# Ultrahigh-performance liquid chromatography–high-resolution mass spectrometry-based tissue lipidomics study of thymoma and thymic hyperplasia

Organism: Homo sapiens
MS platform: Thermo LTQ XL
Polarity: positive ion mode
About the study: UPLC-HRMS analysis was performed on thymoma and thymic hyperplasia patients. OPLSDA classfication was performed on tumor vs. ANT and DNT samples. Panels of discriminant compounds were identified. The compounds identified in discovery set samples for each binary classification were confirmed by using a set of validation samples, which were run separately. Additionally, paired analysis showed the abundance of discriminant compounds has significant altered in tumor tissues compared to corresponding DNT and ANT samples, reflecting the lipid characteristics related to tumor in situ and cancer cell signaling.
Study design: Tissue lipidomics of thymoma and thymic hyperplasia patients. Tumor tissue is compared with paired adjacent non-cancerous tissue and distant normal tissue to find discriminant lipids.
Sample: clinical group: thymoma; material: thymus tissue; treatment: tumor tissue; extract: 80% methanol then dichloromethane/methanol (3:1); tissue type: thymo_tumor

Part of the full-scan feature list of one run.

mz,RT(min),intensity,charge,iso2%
307.045,0.56,1.3e4,-,-
275.211,0.57,1.0e5,1,-
196.799,0.57,6.3e4,-,-
156.042,0.57,5.4e4,-,-
114.892,0.57,4.7e4,-,-
494.806,0.57,3.7e4,-,-
274.873,0.57,3.6e4,-,-
217.165,0.57,2.8e4,-,-
205.098,0.57,2.7e4,-,-
198.672,0.57,2.3e4,-,-
306.006,0.57,2.0e4,-,-
965.747,0.57,2.0e4,-,-
291.120,0.57,1.7e4,-,-
498.257,0.59,1.1e5,1,-
409.160,0.59,9.3e4,1,-
448.230,0.59,5.2e4,-,-
258.899,0.59,5.1e4,-,-
154.072,0.59,3.2e4,-,-
198.679,0.59,3.2e4,-,-
344.857,0.59,2.5e4,-,-
518.272,0.59,2.1e4,-,-
189.134,0.59,1.8e4,-,-
548.282,0.59,1.6e4,-,-
185.032,0.59,1.4e4,-,-
196.719,0.59,1.4e4,-,-
134.026,0.59,1.3e4,-,-
133.060,0.60,6.0e4,-,-
205.096,0.60,5.4e4,-,-
130.049,0.60,3.8e4,-,-
124.922,0.60,2.8e4,-,-
576.350,0.60,1.6e4,-,-
213.074,0.62,2.8e4,-,-
206.885,0.62,2.0e4,-,-
113.293,0.62,1.8e4,-,-
274.285,0.63,1.2e5,1,-
318.292,0.63,7.2e4,-,-
400.280,0.63,6.6e4,-,-
356.254,0.63,6.0e4,-,-
770.457,0.63,6.0e4,-,-
274.244,0.63,5.9e4,-,-
530.271,0.63,3.7e4,-,-
406.351,0.63,3.4e4,-,-
384.306,0.63,3.3e4,-,-
461.279,0.63,2.9e4,-,-
296.255,0.63,2.2e4,-,-
189.097,0.63,1.7e4,-,-
532.287,0.63,1.7e4,-,-
275.284,0.65,6.3e4,-,-
283.741,0.65,5.0e4,-,-
156.076,0.65,4.6e4,-,-
546.302,0.65,3.7e4,1,-
198.677,0.65,3.7e4,-,-
818.406,0.65,3.7e4,-,-
108.060,0.65,2.0e4,-,-
504.256,0.65,1.5e4,-,-
456.174,0.65,1.3e4,-,-
846.438,0.66,9.8e4,1,-
540.304,0.66,9.6e4,1,-
660.444,0.66,9.0e4,1,-
170.066,0.66,7.8e4,-,-
710.456,0.66,5.3e4,1,-
732.500,0.66,4.3e4,1,-
520.315,0.66,4.3e4,-,-
134.044,0.66,3.3e4,-,-
244.263,0.66,3.3e4,-,-
576.314,0.66,2.7e4,1,-
151.035,0.66,2.6e4,-,-
391.351,0.66,2.5e4,-,-
851.395,0.66,2.0e4,-,-
505.316,0.66,1.9e4,-,-
460.251,0.66,1.8e4,-,-
534.301,0.66,1.7e4,-,-
528.268,0.66,1.5e4,-,-
145.169,0.66,1.3e4,-,-
311.013,0.66,1.3e4,-,-
616.417,0.66,1.2e4,-,-
476.261,0.68,4.5e4,1,-
527.291,0.68,3.8e4,-,-
437.173,0.68,3.2e4,-,-
275.291,0.68,3.1e4,-,-
198.680,0.68,3.1e4,-,-
198.685,0.68,3.0e4,-,-
432.207,0.68,2.7e4,-,-
432.216,0.68,2.3e4,-,-
433.251,0.68,1.9e4,-,-
269.165,0.68,1.9e4,-,-
200.236,0.68,1.7e4,-,-
344.278,0.68,1.6e4,-,-
196.882,0.68,1.2e4,-,-
163.978,0.68,1.2e4,-,-
274.868,0.68,1.2e4,-,-
316.284,0.69,7.5e4,1,-
488.297,0.69,7.2e4,1,-
274.245,0.69,4.8e4,-,-
273.493,0.69,3.9e4,-,-
274.301,0.69,3.8e4,2,-
318.309,0.69,3.7e4,-,-
555.524,0.69,3.4e4,-,-
198.683,0.69,3.3e4,-,-
158.964,0.69,3.0e4,-,-
